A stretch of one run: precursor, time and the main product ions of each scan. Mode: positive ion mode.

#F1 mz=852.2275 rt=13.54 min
Product m/z | Rel. Int.
:--- | :---
74.882 | 7
138.038 | 6
226.955 | 14
304.121 | 5
400.987 | 5
409.078 | 6
429.184 | 8
437.194 | 100
437.907 | 6
438.201 | 37
438.899 | 6
439.196 | 13
526.251 | 6
600.915 | 7
794.335 | 8

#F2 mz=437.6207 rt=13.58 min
Product m/z | Rel. Int.
:--- | :---
129.972 | 49
184.889 | 51
185.154 | 51
189.169 | 59
204.181 | 60
234.041 | 59
249.861 | 48
252.870 | 45
300.830 | 48
303.121 | 47
337.131 | 58
346.876 | 48
349.371 | 69
353.050 | 52
356.220 | 47
357.810 | 46
358.371 | 46
372.909 | 58
375.958 | 53
381.288 | 43
383.315 | 43
392.140 | 47
413.823 | 46
421.357 | 100
424.240 | 70

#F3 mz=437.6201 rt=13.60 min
Product m/z | Rel. Int.
:--- | :---
109.113 | 100
115.059 | 54
124.100 | 62
145.003 | 54
153.087 | 79
157.105 | 66
169.051 | 99
237.904 | 51
253.208 | 90
259.165 | 52
280.184 | 54
282.911 | 52
299.032 | 65
307.896 | 54
320.264 | 83
348.196 | 79
357.200 | 63
359.298 | 90
371.182 | 70
415.248 | 54
421.366 | 42
435.246 | 52
435.321 | 75

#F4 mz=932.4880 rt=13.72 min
Product m/z | Rel. Int.
:--- | :---
153.124 | 8
158.966 | 8
163.147 | 9
167.142 | 9
222.141 | 8
281.247 | 11
295.280 | 8
309.973 | 8
313.306 | 7
325.275 | 66
327.290 | 8
432.751 | 9
448.276 | 9
464.212 | 9
465.993 | 8
466.291 | 100
467.304 | 27
468.303 | 13
535.122 | 8
592.109 | 7
637.662 | 8
646.241 | 11
796.234 | 9
857.012 | 10
866.689 | 10
870.717 | 9
913.039 | 9
929.599 | 8

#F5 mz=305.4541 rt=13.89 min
Product m/z | Rel. Int.
:--- | :---
136.001 | 51
146.890 | 51
177.168 | 39
180.112 | 52
188.131 | 42
195.089 | 45
224.124 | 42
233.118 | 42
242.170 | 37
243.882 | 38
263.909 | 44
300.269 | 42
302.924 | 30
303.142 | 100

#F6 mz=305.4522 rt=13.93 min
Product m/z | Rel. Int.
:--- | :---
143.115 | 23
145.061 | 27
182.055 | 19
185.949 | 18
194.210 | 18
195.944 | 21
200.895 | 31
220.946 | 28
231.145 | 21
233.124 | 23
237.874 | 19
245.891 | 24
246.084 | 22
247.134 | 47
253.916 | 18
255.914 | 20
261.224 | 25
263.896 | 19
265.895 | 22
278.208 | 31
279.025 | 25
285.272 | 18
295.135 | 25
298.198 | 17
302.913 | 31
303.140 | 100

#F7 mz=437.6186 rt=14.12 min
Product m/z | Rel. Int.
:--- | :---
96.951 | 82
195.009 | 66
201.064 | 56
255.099 | 53
303.118 | 49
318.051 | 57
333.279 | 62
339.214 | 54
348.180 | 66
379.404 | 56
392.689 | 100
392.729 | 63
415.206 | 65
419.803 | 62
421.368 | 97
435.107 | 57
435.244 | 75

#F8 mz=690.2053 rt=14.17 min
Product m/z | Rel. Int.
:--- | :---
137.135 | 24
151.168 | 26
163.149 | 27
225.220 | 32
239.231 | 23
245.169 | 25
253.012 | 25
275.158 | 35
280.264 | 22
352.822 | 28
439.723 | 25
467.919 | 27
484.484 | 30
542.918 | 27
547.052 | 27
549.376 | 22
549.432 | 35
549.489 | 100
550.495 | 41
550.598 | 44
551.508 | 49
599.125 | 29
642.877 | 25
653.516 | 71
671.528 | 94
672.530 | 69
674.381 | 23
686.566 | 23

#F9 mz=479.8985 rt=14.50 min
Product m/z | Rel. Int.
:--- | :---
170.222 | 20
194.131 | 29
226.144 | 22
229.164 | 21
258.948 | 28
270.228 | 23
308.296 | 34
320.318 | 20
321.329 | 24
322.326 | 24
337.136 | 21
339.287 | 100
339.384 | 23
349.305 | 24
377.821 | 27
396.895 | 23
402.264 | 22
405.364 | 20
409.880 | 20
415.863 | 20
419.252 | 41
421.364 | 27
424.389 | 21
457.068 | 22
461.433 | 44
462.301 | 59
462.430 | 34
463.432 | 21

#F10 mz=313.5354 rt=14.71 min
Product m/z | Rel. Int.
:--- | :---
81.891 | 44
90.066 | 43
91.906 | 45
105.035 | 55
128.951 | 45
132.955 | 44
139.101 | 43
141.959 | 53
142.938 | 51
169.105 | 59
183.784 | 66
185.902 | 40
190.844 | 63
193.093 | 45
228.291 | 60
235.174 | 45
243.931 | 40
252.879 | 45
267.982 | 41
270.257 | 38
270.925 | 38
271.166 | 100
272.169 | 88
283.179 | 38
284.298 | 46
288.034 | 49
295.086 | 44
297.891 | 48

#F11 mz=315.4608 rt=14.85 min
Product m/z | Rel. Int.
:--- | :---
50.025 | 11
73.889 | 9
109.104 | 9
149.006 | 12
153.101 | 8
153.126 | 8
161.107 | 8
171.004 | 8
174.061 | 8
185.043 | 7
191.030 | 7
199.987 | 8
204.866 | 10
209.848 | 10
223.096 | 8
232.989 | 7
249.062 | 7
254.219 | 7
255.877 | 9
266.083 | 7
267.133 | 7
273.179 | 10
296.088 | 20
296.306 | 7
299.097 | 10
313.035 | 9
313.096 | 100
313.231 | 12

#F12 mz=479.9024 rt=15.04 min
Product m/z | Rel. Int.
:--- | :---
123.077 | 18
125.107 | 18
140.078 | 20
198.988 | 18
225.141 | 24
315.028 | 16
321.324 | 57
322.332 | 16
332.201 | 24
351.204 | 15
364.180 | 18
405.370 | 22
405.714 | 19
421.363 | 57
422.362 | 18
428.703 | 16
434.336 | 16
435.203 | 15
442.015 | 19
445.728 | 16
447.776 | 15
460.425 | 16
460.677 | 16
461.431 | 64
461.480 | 18
462.428 | 100
463.438 | 24
477.440 | 15

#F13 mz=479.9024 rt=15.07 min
Product m/z | Rel. Int.
:--- | :---
57.909 | 20
113.890 | 24
125.109 | 27
160.034 | 22
167.156 | 27
223.059 | 23
227.154 | 21
278.147 | 28
321.325 | 74
321.690 | 20
322.329 | 49
421.363 | 21
422.373 | 41
423.371 | 22
461.429 | 88
462.430 | 100
463.440 | 28
477.075 | 20
478.349 | 24

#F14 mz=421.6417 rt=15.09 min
Product m/z | Rel. Int.
:--- | :---
97.066 | 41
146.979 | 43
148.980 | 35
153.975 | 46
186.981 | 39
199.824 | 37
221.055 | 45
234.879 | 40
274.961 | 32
296.112 | 32
309.026 | 33
320.044 | 35
321.144 | 35
324.132 | 36
386.234 | 45
386.805 | 33
394.141 | 34
418.116 | 34
419.181 | 100
419.240 | 38

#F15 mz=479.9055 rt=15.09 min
Product m/z | Rel. Int.
:--- | :---
103.055 | 15
186.891 | 18
225.148 | 17
226.959 | 18
255.967 | 18
282.263 | 17
287.886 | 18
294.314 | 17
321.329 | 36
322.329 | 28
348.279 | 20
349.851 | 17
413.003 | 24
420.075 | 18
421.362 | 57
423.362 | 20
423.405 | 23
446.794 | 19
448.255 | 18
459.413 | 17
461.283 | 20
461.431 | 100
461.483 | 15
462.434 | 34
477.292 | 16
477.440 | 15
478.079 | 16
478.188 | 24

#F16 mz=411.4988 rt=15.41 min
Product m/z | Rel. Int.
:--- | :---
108.113 | 61
123.115 | 64
147.090 | 50
178.816 | 61
189.881 | 60
203.182 | 58
257.970 | 50
262.730 | 50
312.954 | 79
320.153 | 54
334.197 | 68
335.110 | 68
336.981 | 49
338.030 | 61
341.183 | 69
342.323 | 58
345.795 | 49
349.720 | 53
370.822 | 51
371.158 | 100
371.412 | 61
374.158 | 75
374.713 | 72
393.685 | 61
394.910 | 51
405.900 | 56
409.056 | 50
409.282 | 58

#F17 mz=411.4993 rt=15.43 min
Product m/z | Rel. Int.
:--- | :---
170.966 | 56
184.795 | 56
184.898 | 84
191.103 | 53
197.106 | 56
199.130 | 81
202.165 | 100
205.061 | 56
228.950 | 65
233.263 | 78
292.154 | 53
307.035 | 79
332.087 | 69
343.151 | 85
355.792 | 57
371.169 | 60
371.335 | 53
375.969 | 66
377.401 | 62
380.228 | 56
384.305 | 82
393.330 | 56
399.672 | 59
408.759 | 53
409.177 | 59
409.886 | 53

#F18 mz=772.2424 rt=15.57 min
Product m/z | Rel. Int.
:--- | :---
158.968 | 88
208.058 | 76
211.166 | 74
217.140 | 84
226.954 | 92
228.954 | 72
309.222 | 90
341.265 | 72
362.860 | 88
362.926 | 78
430.925 | 86
431.929 | 80
453.789 | 94
493.137 | 72
498.903 | 100
499.915 | 88
515.889 | 70
612.227 | 94
630.875 | 74
654.146 | 96
657.906 | 70
685.410 | 84
769.513 | 72
769.910 | 96

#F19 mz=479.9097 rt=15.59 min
Product m/z | Rel. Int.
:--- | :---
141.130 | 21
171.024 | 22
198.907 | 23
201.087 | 26
217.101 | 21
225.141 | 19
321.202 | 22
321.330 | 19
322.325 | 18
339.137 | 19
352.737 | 17
373.340 | 16
416.032 | 17
419.374 | 22
421.364 | 16
422.366 | 18
423.372 | 26
424.380 | 32
441.164 | 17
441.297 | 19
456.837 | 21
459.400 | 17
461.431 | 100
462.350 | 23
462.430 | 30
468.256 | 22
477.231 | 29
477.266 | 21

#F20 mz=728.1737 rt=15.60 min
Product m/z | Rel. Int.
:--- | :---
158.962 | 61
170.102 | 64
216.144 | 59
226.948 | 53
247.096 | 47
257.080 | 47
294.277 | 60
301.135 | 40
342.188 | 51
371.214 | 55
396.716 | 56
441.307 | 55
446.739 | 59
455.311 | 100
524.828 | 57
556.886 | 57
589.529 | 51
641.356 | 56
664.725 | 49
686.483 | 52
705.750 | 80
725.579 | 53
726.464 | 61

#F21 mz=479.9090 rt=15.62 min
Product m/z | Rel. Int.
:--- | :---
108.132 | 29
113.080 | 27
125.106 | 62
126.111 | 30
130.871 | 32
154.124 | 35
157.097 | 29
168.074 | 30
173.088 | 32
175.850 | 29
225.145 | 61
227.146 | 27
287.853 | 31
300.135 | 27
313.910 | 26
319.314 | 29
321.326 | 62
349.261 | 26
349.309 | 36
395.782 | 28
419.209 | 52
421.362 | 45
422.363 | 92
445.803 | 38
461.429 | 100
461.482 | 43
462.432 | 52
477.279 | 27

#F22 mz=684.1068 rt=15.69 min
Product m/z | Rel. Int.
:--- | :---
90.955 | 53
132.002 | 56
135.000 | 63
158.964 | 53
163.148 | 63
167.069 | 83
177.165 | 61
199.148 | 56
227.127 | 64
242.923 | 56
245.039 | 54
298.919 | 69
305.249 | 58
308.889 | 53
330.227 | 60
331.261 | 56
371.194 | 63
385.315 | 53
387.877 | 75
529.462 | 69
531.552 | 51
547.467 | 100
549.484 | 56
559.488 | 54
591.511 | 81
614.358 | 64
621.717 | 57
681.922 | 56

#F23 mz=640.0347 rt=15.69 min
Product m/z | Rel. Int.
:--- | :---
226.957 | 100
243.127 | 51
279.087 | 58
308.871 | 52
313.828 | 57
365.238 | 61
366.171 | 59
366.256 | 45
373.243 | 71
376.073 | 51
381.921 | 70
407.891 | 72
414.818 | 58
428.499 | 80
432.920 | 51
436.961 | 59
487.668 | 71
553.301 | 45
575.134 | 57
637.064 | 54
638.120 | 67

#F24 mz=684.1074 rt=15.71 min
Product m/z | Rel. Int.
:--- | :---
95.086 | 93
107.964 | 74
120.087 | 74
135.112 | 76
175.040 | 74
201.157 | 76
213.164 | 85
287.143 | 69
297.239 | 82
303.140 | 87
315.179 | 76
339.319 | 98
381.144 | 74
428.358 | 69
439.351 | 76
442.367 | 93
504.044 | 96
524.575 | 70
544.945 | 89
548.489 | 94
554.975 | 83
601.282 | 83
609.530 | 74
621.305 | 100
643.506 | 76
645.532 | 89
651.412 | 74
661.193 | 76

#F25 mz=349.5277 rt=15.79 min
Product m/z | Rel. Int.
:--- | :---
149.019 | 100
167.154 | 69
246.989 | 72
281.898 | 67
298.849 | 72
318.166 | 81
326.355 | 83
332.987 | 83
347.291 | 70

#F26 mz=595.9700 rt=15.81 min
Product m/z | Rel. Int.
:--- | :---
155.066 | 46
163.023 | 47
183.095 | 52
188.071 | 53
200.103 | 63
227.133 | 60
230.105 | 52
233.214 | 54
251.234 | 47
271.157 | 98
287.160 | 69
298.980 | 54
299.317 | 51
303.150 | 65
327.290 | 53
331.172 | 51
346.243 | 47
350.222 | 49
382.208 | 49
415.000 | 66
469.252 | 74
509.277 | 100
509.351 | 54
509.854 | 63
531.794 | 49
538.679 | 58
551.956 | 55
555.748 | 48

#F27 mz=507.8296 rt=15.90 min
Product m/z | Rel. Int.
:--- | :---
96.088 | 40
111.039 | 39
127.038 | 41
139.930 | 41
141.059 | 48
156.073 | 63
171.071 | 48
182.999 | 48
189.925 | 44
201.104 | 59
214.118 | 39
243.117 | 100
259.112 | 45
261.092 | 41
279.193 | 45
379.457 | 41
381.178 | 45
384.668 | 39
409.061 | 40
421.222 | 91
422.224 | 55
423.227 | 41
437.245 | 50
457.917 | 47
464.847 | 39
481.032 | 40
491.468 | 41
506.290 | 47

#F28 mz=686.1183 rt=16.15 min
Product m/z | Rel. Int.
:--- | :---
92.910 | 7
121.096 | 7
123.121 | 9
173.079 | 11
227.960 | 9
237.223 | 13
239.241 | 8
251.227 | 7
265.957 | 7
311.259 | 8
339.706 | 10
393.140 | 10
397.225 | 6
437.234 | 7
457.353 | 6
484.789 | 10
533.051 | 7
537.170 | 7
547.471 | 8
548.469 | 9
549.492 | 100
550.498 | 11
551.170 | 7
664.644 | 6
671.085 | 7
683.427 | 4
683.500 | 7

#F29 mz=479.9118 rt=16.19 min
Product m/z | Rel. Int.
:--- | :---
115.060 | 12
125.107 | 12
129.099 | 17
205.158 | 21
225.141 | 19
226.139 | 14
228.163 | 13
248.978 | 14
291.172 | 13
321.328 | 12
323.330 | 16
371.163 | 17
388.254 | 13
389.207 | 13
421.270 | 14
421.363 | 27
422.367 | 16
423.375 | 18
429.129 | 13
435.259 | 17
459.378 | 14
461.430 | 100
462.106 | 13
462.424 | 26
464.071 | 17
469.414 | 13
473.218 | 21
477.412 | 13

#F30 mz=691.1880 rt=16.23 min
Product m/z | Rel. Int.
:--- | :---
107.081 | 7
109.098 | 7
121.101 | 10
149.134 | 8
177.168 | 10
219.213 | 14
221.229 | 6
280.274 | 9
283.280 | 8
285.067 | 8
311.266 | 7
312.275 | 8
313.269 | 6
313.306 | 7
418.062 | 7
441.272 | 7
480.765 | 9
519.340 | 7
520.102 | 6
549.007 | 6
549.489 | 100
550.492 | 32
551.500 | 10
551.597 | 6
599.873 | 7
610.026 | 6
687.930 | 6
688.609 | 6

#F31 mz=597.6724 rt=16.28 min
Product m/z | Rel. Int.
:--- | :---
135.010 | 87
226.956 | 58
231.976 | 90
269.960 | 58
326.275 | 83
327.279 | 63
341.712 | 100
344.287 | 62
345.307 | 72
362.930 | 78
400.264 | 70
434.988 | 70
482.738 | 77
517.297 | 58
541.356 | 75
594.288 | 63
595.275 | 75
595.378 | 67
595.491 | 80
596.171 | 92

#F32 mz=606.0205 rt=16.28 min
Product m/z | Rel. Int.
:--- | :---
167.045 | 85
173.073 | 73
184.889 | 73
237.238 | 73
294.945 | 78
328.075 | 65
334.266 | 87
355.750 | 69
357.140 | 67
362.260 | 73
375.209 | 100
393.203 | 76
401.940 | 76
446.763 | 64
470.728 | 89
508.323 | 69
561.334 | 75
581.390 | 84
587.421 | 69

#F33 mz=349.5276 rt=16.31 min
Product m/z | Rel. Int.
:--- | :---
161.166 | 68
165.128 | 100
225.845 | 75
237.082 | 77
238.930 | 84
242.086 | 79
244.062 | 86
244.304 | 63
262.887 | 61
281.908 | 72

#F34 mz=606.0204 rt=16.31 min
Product m/z | Rel. Int.
:--- | :---
173.077 | 79
216.919 | 86
226.947 | 71
229.167 | 69
265.961 | 93
279.119 | 79
293.137 | 62
315.309 | 67
336.926 | 69
337.149 | 76
431.253 | 62
444.713 | 72
456.201 | 74
472.452 | 67
530.327 | 100
564.529 | 60
601.872 | 71
602.375 | 71
603.366 | 66
603.442 | 78
604.256 | 62
604.415 | 79
604.495 | 55

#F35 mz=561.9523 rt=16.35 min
Product m/z | Rel. Int.
:--- | :---
174.086 | 66
184.887 | 50
199.130 | 100
233.077 | 77
271.898 | 47
291.226 | 53
308.909 | 59
312.876 | 49
327.942 | 51
426.257 | 47
431.509 | 54
471.017 | 59
478.363 | 47
519.924 | 49
545.525 | 47
547.376 | 59
559.137 | 55
559.341 | 65
560.127 | 34
560.306 | 69

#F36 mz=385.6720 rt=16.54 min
Product m/z | Rel. Int.
:--- | :---
114.076 | 100
133.085 | 80
134.081 | 93
173.785 | 66
193.097 | 68
249.966 | 73
254.163 | 78
254.865 | 69
255.078 | 80
302.369 | 85
343.234 | 76
345.116 | 63
365.305 | 83
367.048 | 86

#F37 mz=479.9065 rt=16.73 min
Product m/z | Rel. Int.
:--- | :---
125.106 | 24
133.101 | 26
149.138 | 24
173.082 | 28
206.119 | 23
213.228 | 26
225.139 | 46
227.159 | 27
241.028 | 23
253.192 | 22
273.080 | 29
288.284 | 24
298.118 | 23
318.188 | 21
321.330 | 44
323.333 | 23
378.241 | 21
386.816 | 23
395.326 | 24
413.252 | 22
421.360 | 42
423.373 | 24
441.294 | 34
461.430 | 100
462.359 | 30
462.429 | 47
477.324 | 34
477.425 | 38

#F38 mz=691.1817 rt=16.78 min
Product m/z | Rel. Int.
:--- | :---
95.085 | 6
120.962 | 6
121.096 | 6
128.031 | 7
141.166 | 6
156.888 | 6
167.147 | 6
219.209 | 6
222.066 | 6
226.950 | 6
237.226 | 7
238.228 | 6
239.224 | 6
280.264 | 19
285.812 | 6
294.282 | 6
304.137 | 6
309.276 | 6
311.266 | 6
313.268 | 11
405.322 | 6
444.260 | 6
499.814 | 6
504.812 | 6
549.489 | 100
550.488 | 57
551.497 | 12
627.145 | 6

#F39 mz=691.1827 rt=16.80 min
Product m/z | Rel. Int.
:--- | :---
95.084 | 8
109.102 | 7
128.033 | 7
135.121 | 8
149.139 | 14
163.143 | 6
217.081 | 7
221.112 | 7
265.959 | 7
266.238 | 6
282.274 | 7
294.936 | 7
353.437 | 8
382.265 | 7
409.227 | 6
413.739 | 7
428.076 | 9
434.260 | 7
450.785 | 10
454.103 | 6
524.263 | 7
545.254 | 6
546.430 | 6
549.490 | 100
550.492 | 42
551.498 | 17
689.463 | 7
689.510 | 7

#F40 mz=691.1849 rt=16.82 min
Product m/z | Rel. Int.
:--- | :---
72.906 | 7
95.084 | 10
121.095 | 10
123.115 | 9
135.113 | 8
175.146 | 12
237.223 | 16
239.063 | 9
241.135 | 8
280.265 | 9
282.164 | 10
282.297 | 8
313.270 | 9
418.951 | 9
436.294 | 7
472.696 | 11
483.899 | 8
488.879 | 7
519.836 | 9
530.784 | 8
549.489 | 100
550.494 | 39
551.489 | 12
552.508 | 11
561.356 | 8
604.514 | 8
688.513 | 11
689.468 | 8

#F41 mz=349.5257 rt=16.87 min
Product m/z | Rel. Int.
:--- | :---
171.064 | 57
198.089 | 49
204.767 | 100
213.841 | 57
217.106 | 40
240.907 | 48
254.009 | 55
329.323 | 64
347.228 | 52
347.257 | 49
347.343 | 52

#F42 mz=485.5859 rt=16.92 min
Product m/z | Rel. Int.
:--- | :---
123.978 | 45
129.053 | 48
197.975 | 58
198.978 | 54
199.166 | 60
226.144 | 54
226.946 | 49
244.266 | 58
265.954 | 47
279.055 | 42
351.001 | 43
352.381 | 46
367.184 | 49
375.367 | 45
396.231 | 52
403.755 | 57
432.987 | 51
439.360 | 46
440.971 | 42
442.305 | 63
449.252 | 65
452.310 | 53
452.957 | 45
463.428 | 49
482.284 | 100
482.798 | 98
483.300 | 78
483.797 | 48

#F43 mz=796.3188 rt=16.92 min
Product m/z | Rel. Int.
:--- | :---
163.205 | 86
181.861 | 73
212.995 | 75
239.200 | 82
320.854 | 71
415.946 | 69
565.836 | 100
658.160 | 76
722.517 | 75
737.070 | 69
771.848 | 80
773.308 | 73
774.431 | 94
792.601 | 75
793.507 | 90
793.526 | 71
794.543 | 53

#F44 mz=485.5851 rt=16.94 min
Product m/z | Rel. Int.
:--- | :---
75.013 | 55
78.109 | 49
204.119 | 58
216.930 | 49
280.898 | 54
284.326 | 58
297.051 | 68
301.287 | 53
312.072 | 50
313.265 | 58
339.664 | 58
389.910 | 50
390.429 | 59
396.153 | 78
401.935 | 63
407.502 | 59
417.502 | 64
421.377 | 65
426.879 | 73
431.280 | 60
434.475 | 56
443.520 | 73
451.998 | 54
465.072 | 59
482.305 | 100
482.778 | 64
482.810 | 55
483.269 | 75

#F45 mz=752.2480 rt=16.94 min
Product m/z | Rel. Int.
:--- | :---
226.950 | 85
230.941 | 93
271.961 | 59
291.033 | 69
295.178 | 73
329.245 | 76
337.051 | 66
352.827 | 78
391.231 | 69
440.960 | 86
460.335 | 63
473.410 | 76
538.479 | 59
608.728 | 61
613.888 | 80
652.789 | 69
680.934 | 59
682.181 | 61
701.461 | 53
748.567 | 64
749.498 | 100
750.494 | 64
750.603 | 54

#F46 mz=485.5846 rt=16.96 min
Product m/z | Rel. Int.
:--- | :---
135.082 | 51
170.106 | 43
175.079 | 44
179.183 | 45
231.114 | 44
303.248 | 47
313.272 | 63
335.264 | 43
345.142 | 52
353.915 | 45
357.352 | 91
363.163 | 48
383.335 | 47
403.189 | 58
417.064 | 45
422.149 | 56
425.717 | 48
427.294 | 43
434.890 | 49
442.306 | 43
477.118 | 52
479.468 | 53
480.165 | 43
482.797 | 100
483.416 | 43
483.755 | 57
483.930 | 43
484.013 | 47

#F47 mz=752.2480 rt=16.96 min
Product m/z | Rel. Int.
:--- | :---
157.106 | 76
345.223 | 85
357.179 | 71
478.950 | 100
683.116 | 61
709.838 | 61
713.968 | 59
724.269 | 59
734.542 | 69
747.566 | 63
749.530 | 63
750.652 | 61

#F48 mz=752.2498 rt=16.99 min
Product m/z | Rel. Int.
:--- | :---
171.974 | 82
173.089 | 98
226.954 | 86
301.213 | 96
321.254 | 100
337.098 | 82
389.108 | 88
466.264 | 92
469.319 | 78
476.904 | 94
510.367 | 82
512.198 | 73
532.966 | 76
542.279 | 71
579.590 | 73
596.241 | 90
615.499 | 98
646.570 | 73
682.106 | 92
685.426 | 61
725.794 | 71
728.997 | 86
737.827 | 96
749.463 | 78
749.503 | 78
749.556 | 57

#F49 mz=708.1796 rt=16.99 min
Product m/z | Rel. Int.
:--- | :---
126.053 | 44
164.009 | 62
204.187 | 48
219.218 | 65
226.951 | 52
265.964 | 54
277.178 | 46
284.251 | 48
325.274 | 57
362.930 | 51
397.206 | 45
421.343 | 50
430.990 | 48
450.809 | 56
487.374 | 45
549.511 | 54
565.491 | 44
567.498 | 100
571.467 | 46
580.467 | 59
661.917 | 60
705.333 | 52
706.511 | 48

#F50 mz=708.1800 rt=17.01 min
Product m/z | Rel. Int.
:--- | :---
95.083 | 57
158.965 | 52
216.930 | 65
217.818 | 51
226.952 | 100
237.134 | 65
299.951 | 51
300.989 | 52
309.213 | 96
349.668 | 55
361.718 | 57
413.199 | 49
413.232 | 52
478.143 | 55
492.385 | 57
533.494 | 52
533.834 | 48
563.509 | 44
563.656 | 57
565.498 | 48
571.474 | 45
589.473 | 56
621.093 | 45
635.880 | 54
644.679 | 59
645.462 | 57
705.374 | 50
705.559 | 48

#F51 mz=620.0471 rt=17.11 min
Product m/z | Rel. Int.
:--- | :---
188.930 | 80
213.169 | 90
243.949 | 90
246.206 | 96
282.004 | 98
283.982 | 98
299.234 | 100
337.141 | 86
340.354 | 63
391.918 | 84
402.348 | 73
543.404 | 100
547.879 | 69
584.003 | 73
599.050 | 69
617.423 | 86
617.496 | 71
617.631 | 76
618.285 | 63

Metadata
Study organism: Microbial and fungal isolates from lichen
MS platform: maXis
Material: agar culture extract
Data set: Lichen isolates
